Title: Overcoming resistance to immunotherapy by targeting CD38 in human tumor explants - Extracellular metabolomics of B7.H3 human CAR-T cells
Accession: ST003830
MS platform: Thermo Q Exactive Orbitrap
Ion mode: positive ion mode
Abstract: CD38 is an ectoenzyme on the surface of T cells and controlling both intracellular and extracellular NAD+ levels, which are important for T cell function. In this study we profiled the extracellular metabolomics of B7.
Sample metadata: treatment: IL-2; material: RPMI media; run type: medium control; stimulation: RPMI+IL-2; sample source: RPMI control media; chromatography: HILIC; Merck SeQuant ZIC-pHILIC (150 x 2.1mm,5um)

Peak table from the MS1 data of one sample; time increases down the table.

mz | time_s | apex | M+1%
291.134 | 132 | 8.0e5 | -
165.076 | 132 | 7.8e5 | -
217.064 | 132 | 7.6e5 | -
116.071 | 132 | 7.1e5 | -
183.077 | 132 | 7.0e5 | -
297.102 | 132 | 6.5e5 | -
298.056 | 132 | 5.4e5 | -
483.343 | 132 | 5.3e5 | -
161.092 | 132 | 5.2e5 | -
342.212 | 132 | 5.0e5 | -
208.061 | 132 | 4.9e5 | -
235.133 | 132 | 4.9e5 | -
301.118 | 132 | 4.7e5 | -
255.159 | 132 | 4.6e5 | -
281.175 | 132 | 4.6e5 | -
315.132 | 132 | 4.6e5 | -
230.139 | 132 | 4.4e5 | -
237.148 | 132 | 4.4e5 | -
156.102 | 132 | 4.4e5 | -
265.129 | 132 | 4.1e5 | -
307.129 | 132 | 4.1e5 | -
390.088 | 132 | 3.9e5 | -
193.134 | 132 | 3.8e5 | -
154.123 | 132 | 3.7e5 | -
196.061 | 132 | 3.4e5 | -
107.086 | 132 | 3.4e5 | -
145.072 | 132 | 3.2e5 | -
313.176 | 132 | 3.2e5 | -
287.233 | 133 | 3.1e6 | 16
402.233 | 133 | 3.0e6 | 20
261.131 | 133 | 2.2e6 | -
137.082 | 133 | 1.8e6 | -
174.149 | 133 | 1.6e6 | -
288.217 | 133 | 1.3e6 | -
122.071 | 133 | 1.2e6 | -
566.136 | 133 | 1.2e6 | -
184.170 | 133 | 1.1e6 | -
476.092 | 133 | 1.0e6 | -
347.104 | 133 | 1.0e6 | -
200.145 | 133 | 1.0e6 | -
222.112 | 133 | 1.0e6 | -
179.093 | 133 | 8.6e5 | -
284.133 | 133 | 8.4e5 | -
155.093 | 133 | 7.6e5 | -
175.098 | 133 | 7.5e5 | -
149.082 | 133 | 7.5e5 | -
321.131 | 133 | 7.3e5 | -
193.109 | 133 | 6.8e5 | -
156.077 | 133 | 6.7e5 | -
162.076 | 133 | 6.6e5 | -
128.107 | 133 | 6.1e5 | -
216.123 | 133 | 5.8e5 | -
123.067 | 133 | 5.8e5 | -
170.092 | 133 | 5.6e5 | -
139.098 | 133 | 5.6e5 | -
167.107 | 133 | 5.4e5 | -
169.108 | 133 | 5.2e5 | -
206.104 | 133 | 5.1e5 | -
271.165 | 133 | 4.8e5 | -
198.149 | 133 | 4.8e5 | -
165.102 | 133 | 4.7e5 | -
341.171 | 133 | 4.5e5 | -
307.188 | 133 | 4.4e5 | -
229.134 | 133 | 4.3e5 | -
209.103 | 133 | 4.3e5 | -
168.113 | 133 | 4.3e5 | -
164.093 | 133 | 4.3e5 | -
102.066 | 133 | 4.2e5 | -
138.103 | 133 | 4.1e5 | -
115.087 | 133 | 3.8e5 | -
144.113 | 133 | 3.7e5 | -
244.118 | 133 | 3.6e5 | -
180.102 | 133 | 3.3e5 | -
302.102 | 133 | 3.2e5 | -
140.107 | 133 | 3.1e5 | -
313.117 | 133 | 2.9e5 | -
73.076 | 134 | 2.7e6 | -
260.139 | 134 | 1.5e6 | -
275.139 | 134 | 1.3e6 | -
274.201 | 134 | 9.7e5 | -
257.128 | 134 | 7.2e5 | -
187.144 | 134 | 5.1e5 | -
198.113 | 134 | 4.6e5 | -
273.123 | 134 | 4.1e5 | -
245.129 | 134 | 3.3e5 | -
267.195 | 134 | 3.3e5 | -
225.087 | 134 | 3.2e5 | -
358.207 | 136 | 1.6e6 | 15
158.081 | 136 | 7.2e5 | -
213.099 | 137 | 1.2e6 | -
109.101 | 137 | 6.7e5 | -
383.226 | 137 | 4.8e5 | -
166.050 | 138 | 1.0e6 | -
133.086 | 138 | 7.6e5 | -
194.085 | 138 | 5.0e5 | -
153.102 | 139 | 4.3e5 | -
148.039 | 139 | 3.0e5 | -
212.149 | 140 | 1.6e6 | -
159.092 | 140 | 1.2e6 | -
274.092 | 140 | 9.7e5 | -
139.123 | 140 | 7.2e5 | -
200.056 | 140 | 4.9e5 | -
213.087 | 141 | 1.1e6 | -
177.112 | 141 | 8.4e5 | -
214.091 | 141 | 7.5e5 | -
194.118 | 141 | 7.5e5 | -
537.152 | 141 | 7.5e5 | 26
234.077 | 141 | 7.4e5 | -
146.060 | 141 | 6.7e5 | -
174.113 | 141 | 6.4e5 | -
152.047 | 141 | 6.2e5 | -
269.138 | 141 | 5.9e5 | -
279.159 | 141 | 5.2e5 | -
172.116 | 141 | 5.1e5 | -
274.128 | 141 | 4.6e5 | -
159.113 | 141 | 3.4e5 | -
132.102 | 142 | 1.6e6 | -
249.135 | 142 | 4.8e5 | -
215.079 | 142 | 4.2e5 | -
258.080 | 142 | 4.1e5 | -
144.048 | 144 | 1.2e6 | -
270.316 | 145 | 4.2e5 | -
101.071 | 146 | 2.0e6 | -
142.061 | 146 | 1.0e6 | -
117.066 | 146 | 9.6e5 | -
102.066 | 146 | 8.1e5 | -
145.097 | 146 | 6.5e5 | -
154.050 | 146 | 6.1e5 | -
141.077 | 146 | 4.8e5 | -
117.102 | 146 | 4.7e5 | -
158.093 | 146 | 4.4e5 | -
196.097 | 146 | 3.9e5 | -
130.098 | 146 | 3.4e5 | -
194.104 | 146 | 3.3e5 | -
85.040 | 147 | 7.2e5 | -
214.108 | 147 | 6.5e5 | -
169.134 | 147 | 6.4e5 | -
173.129 | 147 | 5.1e5 | -
124.076 | 147 | 4.5e5 | -
149.071 | 148 | 1.2e6 | -
85.076 | 148 | 1.2e6 | -
160.076 | 148 | 7.8e5 | -
103.087 | 148 | 6.4e5 | -
144.066 | 148 | 4.7e5 | -
124.043 | 148 | 4.4e5 | -
168.066 | 149 | 9.5e5 | -
142.050 | 149 | 4.2e5 | -
198.053 | 151 | 2.7e6 | -
384.129 | 151 | 6.3e5 | -
222.053 | 152 | 2.6e6 | 9
91.054 | 152 | 1.3e6 | -
145.050 | 152 | 2.9e5 | -
220.082 | 153 | 4.1e5 | -
156.138 | 154 | 5.9e5 | -
243.106 | 154 | 5.8e5 | -
138.091 | 155 | 6.2e5 | -
184.097 | 155 | 4.6e5 | -
257.063 | 155 | 4.4e5 | -
138.066 | 156 | 1.6e6 | -
208.097 | 156 | 8.4e5 | -
243.088 | 156 | 5.3e5 | -
157.072 | 156 | 4.6e5 | -
271.042 | 156 | 4.2e5 | -
110.060 | 156 | 3.4e5 | -
125.071 | 158 | 1.6e6 | 7
260.186 | 158 | 1.2e6 | -
127.050 | 158 | 8.9e5 | -
169.076 | 158 | 6.1e5 | -
175.087 | 158 | 4.1e5 | -
183.113 | 158 | 2.9e5 | -
218.103 | 159 | 3.1e5 | -
130.086 | 160 | 1.2e6 | -
116.017 | 160 | 9.4e5 | -
182.045 | 160 | 6.5e5 | -
173.079 | 161 | 2.5e6 | 7
89.060 | 161 | 1.5e6 | -
171.077 | 161 | 1.1e6 | -
147.055 | 161 | 8.6e5 | -
186.113 | 161 | 6.6e5 | -
188.128 | 161 | 6.3e5 | -
230.066 | 161 | 4.7e5 | -
155.107 | 161 | 4.6e5 | -
76.039 | 162 | 1.7e6 | -
168.138 | 165 | 5.3e5 | -
216.063 | 165 | 4.7e5 | -
137.082 | 166 | 1.1e6 | -
228.087 | 166 | 7.8e5 | -
131.082 | 166 | 5.7e5 | -
146.045 | 166 | 5.6e5 | -
198.076 | 166 | 4.9e5 | -
228.121 | 166 | 4.3e5 | -
199.072 | 166 | 4.0e5 | -
238.045 | 166 | 3.2e5 | -
310.112 | 166 | 3.0e5 | -
142.086 | 166 | 2.9e5 | -
214.071 | 167 | 5.5e5 | -
140.034 | 167 | 3.1e5 | -
345.088 | 167 | 2.9e5 | -
323.106 | 168 | 9.3e5 | 18
250.092 | 168 | 4.7e5 | -
476.093 | 169 | 5.6e5 | -
181.109 | 170 | 2.1e6 | 8
111.055 | 170 | 1.4e6 | -
161.071 | 170 | 1.2e6 | -
154.098 | 170 | 1.0e6 | -
242.284 | 170 | 5.2e5 | -
193.002 | 170 | 3.7e5 | -
187.060 | 172 | 1.4e6 | -
137.071 | 172 | 1.1e6 | -
149.023 | 172 | 1.1e6 | -
279.091 | 172 | 1.0e6 | -
157.170 | 172 | 8.4e5 | -
170.045 | 172 | 6.5e5 | -
207.018 | 172 | 6.1e5 | -
169.097 | 172 | 5.2e5 | -
261.121 | 172 | 4.9e5 | -
210.076 | 172 | 4.7e5 | -
188.056 | 172 | 4.5e5 | -
225.087 | 172 | 4.3e5 | -
273.108 | 172 | 4.2e5 | -
190.098 | 172 | 3.9e5 | -
152.071 | 172 | 3.7e5 | -
102.091 | 172 | 3.7e5 | -
206.066 | 172 | 3.0e5 | -
157.050 | 172 | 2.9e5 | -
160.097 | 172 | 2.9e5 | -
232.082 | 174 | 1.1e6 | -
137.082 | 174 | 1.1e6 | -
179.093 | 174 | 5.9e5 | -
120.066 | 174 | 5.1e5 | -
98.071 | 175 | 2.7e6 | -
226.108 | 175 | 1.6e6 | -
110.071 | 175 | 1.2e6 | -
101.071 | 175 | 1.2e6 | -
157.061 | 175 | 1.0e6 | -
117.066 | 175 | 6.4e5 | -
165.077 | 175 | 5.7e5 | -
244.082 | 175 | 5.5e5 | -
252.108 | 175 | 5.4e5 | -
87.055 | 175 | 4.7e5 | -
89.071 | 175 | 4.7e5 | -
158.093 | 175 | 3.7e5 | -
144.077 | 175 | 3.6e5 | -
130.098 | 175 | 3.1e5 | -
289.118 | 176 | 4.9e5 | -
227.055 | 176 | 3.5e5 | -
158.060 | 176 | 3.5e5 | -
217.071 | 176 | 3.3e5 | -
85.076 | 177 | 2.6e6 | -
90.055 | 177 | 1.7e6 | -
103.087 | 177 | 1.0e6 | -
147.063 | 177 | 3.7e5 | -
87.092 | 177 | 3.0e5 | -
105.034 | 179 | 3.0e6 | -
123.048 | 179 | 8.7e5 | -
237.135 | 179 | 7.3e5 | -
123.071 | 179 | 5.4e5 | -
102.066 | 179 | 5.4e5 | -
277.064 | 179 | 5.3e5 | -
235.119 | 179 | 4.9e5 | -
227.066 | 179 | 4.4e5 | -
155.093 | 179 | 3.7e5 | -
220.119 | 179 | 3.0e5 | -
118.065 | 180 | 2.0e6 | -
212.055 | 180 | 5.4e5 | -
201.124 | 180 | 3.3e5 | -
314.181 | 181 | 1.5e6 | 17
242.223 | 181 | 7.7e5 | -
203.082 | 181 | 6.7e5 | -
80.049 | 181 | 6.3e5 | -
74.060 | 181 | 5.5e5 | -
438.206 | 181 | 4.7e5 | -
297.154 | 181 | 4.6e5 | -
224.030 | 181 | 4.4e5 | -
272.186 | 181 | 4.1e5 | -
180.077 | 181 | 3.6e5 | -
174.055 | 182 | 3.1e6 | 14
119.061 | 182 | 2.7e6 | -
228.269 | 182 | 2.0e6 | -
164.082 | 182 | 1.8e6 | -
88.076 | 182 | 1.5e6 | -
97.076 | 182 | 1.5e6 | -
158.154 | 182 | 9.7e5 | -
138.055 | 182 | 7.7e5 | -
79.042 | 182 | 7.5e5 | -
74.097 | 182 | 6.6e5 | -
191.053 | 182 | 6.5e5 | -
181.069 | 182 | 4.2e5 | -
115.087 | 182 | 4.1e5 | -
171.149 | 182 | 3.5e5 | -
144.138 | 182 | 3.4e5 | -
78.034 | 182 | 3.3e5 | -
135.067 | 182 | 2.9e5 | -
201.087 | 183 | 7.5e5 | -
181.061 | 183 | 3.9e5 | -
392.288 | 183 | 3.6e5 | -
166.087 | 183 | 3.4e5 | -
123.063 | 184 | 9.0e5 | -
168.090 | 184 | 7.4e5 | -
167.100 | 184 | 5.6e5 | -
141.102 | 184 | 3.6e5 | -
139.098 | 186 | 9.3e5 | -
123.040 | 186 | 6.3e5 | -
235.081 | 186 | 4.4e5 | -
447.120 | 186 | 3.2e5 | -
123.062 | 187 | 1.6e6 | -
123.018 | 187 | 1.5e6 | -
288.108 | 187 | 6.2e5 | -
123.064 | 187 | 5.6e5 | -
251.103 | 187 | 4.6e5 | -
185.071 | 187 | 3.6e5 | -
115.050 | 187 | 3.3e5 | -
106.037 | 187 | 3.1e5 | -
130.065 | 187 | 3.1e5 | -
220.108 | 188 | 2.2e6 | 13
264.108 | 188 | 1.2e6 | -
282.120 | 188 | 6.0e5 | -
213.087 | 188 | 4.1e5 | -
229.272 | 188 | 3.8e5 | -
242.102 | 188 | 3.0e5 | -
102.055 | 189 | 2.8e6 | -
179.074 | 189 | 5.4e5 | -
206.085 | 189 | 4.0e5 | -
146.980 | 190 | 1.1e6 | -
248.113 | 190 | 8.4e5 | -
238.107 | 190 | 7.7e5 | -
150.058 | 190 | 6.4e5 | -
276.144 | 190 | 5.2e5 | -
144.982 | 191 | 2.4e6 | -
234.097 | 191 | 1.4e6 | -
141.066 | 191 | 1.3e6 | -
247.108 | 191 | 1.3e6 | -
330.166 | 191 | 1.2e6 | -
176.118 | 191 | 8.6e5 | -
322.140 | 191 | 8.4e5 | 21
296.060 | 191 | 7.2e5 | -
377.045 | 191 | 6.3e5 | 35
393.019 | 191 | 6.0e5 | -
174.076 | 191 | 5.9e5 | -
261.022 | 191 | 5.4e5 | -
218.083 | 191 | 5.3e5 | -
273.091 | 191 | 4.1e5 | -
315.112 | 191 | 3.8e5 | -
203.139 | 191 | 3.8e5 | -
184.108 | 191 | 3.6e5 | -
753.082 | 191 | 2.9e5 | 63
140.082 | 192 | 3.0e6 | 8
399.027 | 192 | 1.0e6 | 27
230.102 | 192 | 6.5e5 | -
132.066 | 192 | 3.9e5 | -
216.050 | 194 | 3.0e5 | -
156.066 | 196 | 2.9e6 | 7
246.097 | 196 | 9.3e5 | -
270.155 | 196 | 8.0e5 | -
355.045 | 196 | 6.8e5 | -
319.129 | 196 | 5.5e5 | -
126.066 | 197 | 2.4e6 | 7
253.128 | 197 | 1.4e6 | 12
266.139 | 197 | 1.1e6 | 17
178.071 | 197 | 1.0e6 | -
528.202 | 197 | 1.0e6 | 27
142.050 | 197 | 7.2e5 | -
302.123 | 197 | 6.8e5 | -
168.069 | 197 | 6.4e5 | -
216.087 | 197 | 5.1e5 | -
313.103 | 197 | 4.9e5 | -
450.170 | 197 | 4.6e5 | -
284.113 | 197 | 3.5e5 | -
261.061 | 197 | 3.0e5 | -
197.104 | 198 | 1.8e6 | 9
187.072 | 198 | 1.5e6 | 16
290.102 | 198 | 1.2e6 | -
198.076 | 198 | 5.4e5 | -
172.097 | 198 | 5.4e5 | -
125.107 | 198 | 4.2e5 | -
275.110 | 198 | 3.0e5 | -
283.122 | 199 | 4.1e5 | -
85.076 | 201 | 1.6e6 | -
103.087 | 201 | 1.0e6 | -
172.061 | 201 | 4.0e5 | -
104.071 | 202 | 2.5e6 | 5
189.066 | 202 | 1.0e6 | 13
246.134 | 202 | 9.2e5 | 11
244.154 | 202 | 7.1e5 | -
280.129 | 202 | 4.2e5 | -
327.098 | 202 | 3.8e5 | -
217.071 | 205 | 5.7e5 | -
240.087 | 205 | 3.3e5 | -
216.069 | 205 | 3.0e5 | -
272.060 | 206 | 1.6e6 | -
277.016 | 206 | 7.2e5 | -
160.133 | 206 | 5.2e5 | -
430.099 | 206 | 4.6e5 | -
170.045 | 206 | 4.1e5 | -
271.064 | 206 | 3.9e5 | -
326.125 | 208 | 2.0e6 | 10
120.056 | 208 | 6.5e5 | -
325.129 | 208 | 4.3e5 | -
255.034 | 208 | 4.1e5 | -
429.103 | 208 | 2.9e5 | -
